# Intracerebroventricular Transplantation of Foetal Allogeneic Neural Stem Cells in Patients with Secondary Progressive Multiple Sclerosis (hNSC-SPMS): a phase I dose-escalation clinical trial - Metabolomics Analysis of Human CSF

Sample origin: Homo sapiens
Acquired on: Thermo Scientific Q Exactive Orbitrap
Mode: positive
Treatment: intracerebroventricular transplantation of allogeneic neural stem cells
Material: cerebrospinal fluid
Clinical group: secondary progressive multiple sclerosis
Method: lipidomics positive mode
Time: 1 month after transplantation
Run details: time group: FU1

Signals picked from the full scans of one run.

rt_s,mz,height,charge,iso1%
12,144.1019,2.4e5,-,-
12,474.8818,2.4e5,-,-
12,151.0478,2.3e5,-,-
12,688.5729,2.2e5,-,-
12,448.8400,1.7e5,-,-
12,566.5819,1.6e5,-,-
13,240.8518,2.2e5,-,-
13,506.8255,2.1e5,-,-
13,298.8103,1.9e5,-,-
13,586.7471,1.8e5,-,-
14,329.0070,1.6e5,-,-
17,792.6230,2.8e5,-,-
17,564.7829,2.8e5,-,-
17,390.7088,2.7e5,-,-
17,412.7562,2.7e5,-,-
17,436.8006,2.7e5,-,-
17,738.6587,2.7e5,-,-
17,250.9201,2.6e5,-,-
17,568.6614,2.5e5,-,-
17,710.6196,2.4e5,-,-
17,470.6895,2.3e5,-,-
17,434.8033,2.3e5,-,-
17,472.8851,2.1e5,-,-
17,332.9232,2.1e5,-,-
17,330.7532,2.0e5,-,-
17,650.6642,2.0e5,-,-
17,214.8361,2.0e5,-,-
17,252.9169,1.9e5,-,-
17,508.6238,1.8e5,-,-
17,212.8389,1.7e5,-,-
18,520.9740,2.7e5,-,-
18,496.9295,2.7e5,-,-
18,438.9709,2.6e5,-,-
18,890.7984,2.5e5,-,-
18,780.7557,2.5e5,-,-
18,411.0935,2.5e5,-,-
18,646.7861,2.3e5,-,-
18,518.8042,2.2e5,-,-
18,388.9609,2.2e5,-,-
18,173.0421,2.1e5,-,-
18,187.0578,2.0e5,-,-
18,414.9263,2.0e5,-,-
18,886.8046,1.9e5,-,-
18,588.8277,1.9e5,-,-
18,165.0135,1.9e5,-,-
18,922.7147,1.9e5,-,-
18,970.8041,1.9e5,-,-
18,642.7084,1.8e5,-,-
18,540.8514,1.7e5,-,-
18,516.8073,1.5e5,-,-
18,356.9676,1.4e5,-,-
19,400.8896,2.7e5,-,-
19,832.8394,2.6e5,-,-
19,460.8196,2.5e5,-,-
19,774.8806,2.5e5,-,-
19,482.8670,2.4e5,-,-
19,484.8640,2.4e5,-,-
19,542.8485,2.4e5,-,-
19,910.8485,2.2e5,-,-
19,487.1094,2.1e5,-,-
19,528.7885,2.1e5,-,-
19,424.9549,2.0e5,-,-
19,402.8867,2.0e5,-,-
19,564.9168,2.0e5,-,-
19,634.9194,2.0e5,-,-
19,152.0221,1.8e5,-,-
19,582.7523,1.8e5,-,-
19,458.8225,1.7e5,-,-
19,470.8298,1.6e5,-,-
19,578.9326,1.5e5,-,-
20,772.8013,2.8e5,-,-
20,564.8957,2.7e5,-,-
20,690.7978,2.7e5,-,-
20,934.8926,2.7e5,-,-
20,606.7967,2.5e5,-,-
20,688.7997,2.4e5,-,-
20,530.9564,2.3e5,-,-
20,936.8896,2.2e5,-,-
20,566.8929,2.1e5,-,-
20,748.7565,1.9e5,-,-
20,683.0583,1.7e5,-,-
20,342.9312,1.7e5,-,-
20,149.0185,1.6e5,-,-
20,413.0051,1.6e5,-,-
20,610.7913,1.6e5,-,-
20,270.9807,1.5e5,-,-
22,670.9403,2.8e5,-,-
22,616.9919,2.8e5,-,-
22,231.6640,2.7e5,-,-
22,820.8902,2.7e5,-,-
22,844.9343,2.5e5,-,-
22,508.9350,2.5e5,-,-
22,554.9998,2.4e5,-,-
22,530.8985,2.3e5,-,-
22,426.9305,2.2e5,-,-
22,452.9862,2.1e5,-,-
22,698.9950,2.0e5,-,-
22,495.0081,1.9e5,-,-
22,322.9703,1.9e5,-,-
22,506.8542,1.8e5,-,-
